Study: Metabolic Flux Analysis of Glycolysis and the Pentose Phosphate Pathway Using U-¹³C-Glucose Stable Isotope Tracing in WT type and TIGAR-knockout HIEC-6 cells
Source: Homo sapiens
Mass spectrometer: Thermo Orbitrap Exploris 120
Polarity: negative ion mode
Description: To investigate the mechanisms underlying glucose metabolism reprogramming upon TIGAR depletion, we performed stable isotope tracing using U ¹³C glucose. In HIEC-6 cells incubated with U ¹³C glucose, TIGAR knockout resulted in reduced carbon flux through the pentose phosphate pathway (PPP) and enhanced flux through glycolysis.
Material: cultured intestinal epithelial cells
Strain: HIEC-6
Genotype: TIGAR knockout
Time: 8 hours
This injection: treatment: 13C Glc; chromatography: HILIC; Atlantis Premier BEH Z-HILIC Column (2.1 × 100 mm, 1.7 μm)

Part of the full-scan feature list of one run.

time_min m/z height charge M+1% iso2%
0.02 159.9392 5.3e5 1 5 -
0.04 114.9493 2.8e5 - - -
0.06 141.0169 1.0e6 - - -
0.06 114.9341 5.7e5 - - -
0.06 144.8664 3.3e5 - - -
0.06 117.9287 1.2e6 - - -
0.07 168.9894 9.2e5 - - -
0.07 142.9249 3.6e5 - - -
0.07 146.9660 5.8e5 - - -
0.07 73.0295 3.1e5 - - -
0.08 144.8664 2.8e5 - - -
0.11 194.9058 1.7e6 - - -
0.11 117.9287 1.2e6 - - -
0.11 141.0169 9.6e5 - - -
0.11 114.9341 5.1e5 - - -
0.12 168.9894 9.3e5 - - -
0.12 118.9269 2.8e5 - - -
0.12 132.9002 2.2e5 - - -
0.12 192.8563 2.0e5 - - -
0.13 159.9392 5.8e5 - - -
0.13 119.9470 3.8e5 - - -
0.13 144.8664 3.2e5 - - -
0.13 161.9136 3.0e5 - - -
0.13 146.9660 5.6e5 - - -
0.15 168.9894 9.3e5 - - -
0.16 141.0169 9.0e5 - - -
0.16 154.9474 2.3e5 - - -
0.17 144.8664 3.1e5 - - -
0.18 118.9269 3.1e5 - - -
0.18 168.9893 9.3e5 - - -
0.20 163.8403 7.5e5 - - -
0.20 146.9660 5.8e5 - - -
0.20 192.8563 1.8e5 - - -
0.21 194.9058 1.7e6 - - -
0.22 144.8664 3.2e5 - - -
0.23 146.9660 5.7e5 - - -
0.23 159.9392 5.2e5 - - -
0.23 161.9136 3.1e5 - - -
0.24 146.9661 5.1e5 - - -
0.24 142.9249 3.5e5 - - -
0.24 92.9280 2.1e5 - - -
0.24 114.9493 2.1e5 - - -
0.25 168.9893 9.1e5 - - -
0.25 118.9269 3.0e5 - - -
0.27 168.9894 8.7e5 - - -
0.28 194.9058 1.7e6 - - -
0.28 142.9249 3.4e5 - - -
0.28 154.9474 2.4e5 - - -
0.29 135.8948 4.8e5 - - -
0.29 144.8664 3.2e5 - - -
0.29 92.9280 2.1e5 - - -
0.29 165.8373 7.2e5 - - -
0.33 192.8563 2.1e5 - - -
0.34 159.9392 8.6e5 - - -
0.34 655.4216 2.9e5 1 45 -
0.34 117.9287 1.6e6 - - -
0.34 409.3111 7.2e5 1 32 -
0.34 407.2955 5.2e5 1 36 -
0.34 661.4390 3.3e5 1 52 -
0.34 146.8634 3.1e5 - - -
0.34 585.3289 1.9e5 1 37 -
0.34 433.1404 1.3e6 1 24 -
0.34 163.8403 1.3e6 - - -
0.34 443.2474 6.3e5 1 32 -
0.34 144.8664 4.9e5 - - -
0.34 555.2857 4.7e5 1 30 -
0.34 165.0409 4.4e5 - - -
0.34 407.2475 3.3e5 - - -
0.34 534.2626 1.8e5 - - -
0.35 343.1702 1.5e6 1 30 -
0.35 165.8373 1.3e6 - - -
0.35 135.8948 1.2e6 - - -
0.35 848.5346 1.2e6 1 60 19
0.35 141.0169 1.2e6 - - -
0.35 573.2078 1.1e6 1 36 -
0.35 114.9341 8.1e5 - - -
0.35 242.1762 7.8e5 1 17 -
0.35 860.5348 5.7e5 1 48 -
0.35 132.9002 5.5e5 - - -
0.35 91.0220 5.4e5 - - -
0.35 167.8344 4.4e5 - - -
0.35 137.8918 4.1e5 - - -
0.35 161.9136 3.4e5 - - -
0.35 186.1135 3.1e5 - - -
0.35 421.2265 2.6e5 - - -
0.35 433.2150 2.5e5 - - -
0.35 313.0784 2.1e5 - - -
0.35 585.2082 2.0e5 1 58 -
0.35 862.4451 1.9e5 1 53 -
0.35 465.3045 1.9e5 - - -
0.35 96.1676 1.9e5 - - -
0.35 482.2261 1.8e5 - - -
0.35 194.9058 1.8e6 - - -
0.35 457.2263 1.6e6 1 28 22
0.35 819.5182 1.6e6 1 52 21
0.35 434.2660 1.1e6 1 21 -
0.35 455.1912 1.0e6 1 27 -
0.35 404.1503 8.0e5 1 28 -
0.35 118.9269 5.0e5 - - -
0.35 483.2224 4.5e5 1 48 -
0.35 157.1234 3.4e5 - - -
0.35 454.1950 2.8e5 - - -
0.35 412.2185 2.7e5 - - -
0.35 191.9838 2.6e5 - - -
0.35 390.2398 2.3e5 - - -
0.35 219.1754 2.1e5 - - -
0.35 367.3581 2.0e5 - - -
0.35 427.2003 1.8e5 - - -
0.35 529.1202 1.8e5 - - -
0.35 794.5072 1.8e5 - - -
0.36 160.9355 1.6e6 - - -
0.36 301.1661 1.1e6 1 15 -
0.36 277.1661 9.4e5 - - -
0.36 205.1598 8.2e5 - - -
0.36 410.2215 6.8e5 - - -
0.36 233.1547 6.1e5 - - -
0.36 250.1449 5.8e5 - - -
0.36 413.1971 5.4e5 - - -
0.36 114.9493 4.7e5 - - -
0.36 297.0471 4.6e5 - - -
0.36 965.4270 4.1e5 1 56 -
0.36 367.2313 3.5e5 1 31 -
0.36 513.1222 3.4e5 - - -
0.36 449.1738 3.3e5 - - -
0.36 366.3458 3.2e5 - - -
0.36 341.1792 3.0e5 - - -
0.36 375.2422 2.7e5 - - -
0.36 359.1651 2.3e5 - - -
0.36 353.2156 2.3e5 - - -
0.36 919.4428 2.1e5 - - -
0.36 178.8441 2.0e5 - - -
0.36 539.1184 1.9e5 - - -
0.36 363.3268 1.8e5 - - -
0.36 293.1798 1.3e6 - - -
0.36 311.2956 9.3e5 1 22 -
0.36 841.5026 9.1e5 1 54 -
0.36 839.4867 7.8e5 1 59 -
0.36 337.3113 7.1e5 1 29 -
0.36 365.3424 7.1e5 - - -
0.36 817.5025 5.6e5 - - -
0.36 843.5181 5.6e5 1 50 -
0.36 818.5065 5.2e5 - - -
0.36 613.5411 5.0e5 1 48 -
0.36 297.2799 4.1e5 - - -
0.36 337.2055 4.0e5 - - -
0.36 381.2317 3.8e5 - - -
0.36 465.2891 3.6e5 - - -
0.36 791.4866 3.4e5 - - -
0.36 321.2105 2.7e5 - - -
0.36 383.1894 2.2e5 - - -
0.37 309.2800 1.4e6 1 20 -
0.37 697.4688 6.7e5 1 55 -
0.37 295.2643 4.9e5 - - -
0.37 331.2643 3.7e5 - - -
0.37 656.5007 3.6e5 - - -
0.37 167.1442 3.1e5 - - -
0.37 475.2619 3.0e5 - - -
0.37 381.2410 2.8e5 - - -
0.37 335.2957 2.8e5 - - -
0.37 460.2241 2.7e5 - - -
0.37 876.6124 2.1e5 - - -
0.37 305.2486 1.6e6 1 24 -
0.37 239.0597 1.3e6 - - -
0.37 224.0279 9.1e5 - - -
0.37 890.5917 9.0e5 1 55 -
0.37 211.1340 8.1e5 - - -
0.37 363.2517 7.3e5 1 34 -
0.37 307.2643 5.9e5 - - -
0.37 793.5024 4.6e5 - - -
0.37 870.6108 2.4e5 - - -
0.37 372.2750 2.2e5 - - -
0.37 822.5345 2.2e5 - - -
0.37 317.1393 1.9e5 - - -
0.38 630.4851 1.4e6 1 48 10
0.38 341.2697 9.4e5 1 20 -
0.38 395.2437 7.6e5 - - -
0.38 852.6121 4.7e5 - - -
0.38 850.5972 4.6e5 1 73 -
0.38 302.2207 3.9e5 - - -
0.38 585.5099 3.5e5 - - -
0.38 836.5444 3.3e5 - - -
0.38 120.0316 3.3e5 - - -
0.38 333.2801 2.7e5 - - -
0.38 825.5834 2.7e5 1 77 -
0.38 212.0751 2.7e5 - - -
0.38 355.2643 2.5e5 - - -
0.38 240.0592 2.3e5 - - -
0.38 589.5177 2.3e5 - - -
0.38 538.4111 2.1e5 - - -
0.38 795.5170 1.8e5 - - -
0.38 289.0870 1.2e6 1 23 -
0.38 892.6074 1.0e6 1 51 -
0.38 157.0239 1.0e6 - - -
0.38 669.4374 8.3e5 1 49 -
0.38 309.1744 7.6e5 - - -
0.38 561.4865 6.6e5 1 28 -
0.38 294.1828 2.7e5 - - -
0.38 461.2938 2.7e5 - - -
0.38 70.8164 2.6e5 - - -
0.38 646.5778 2.5e5 - - -
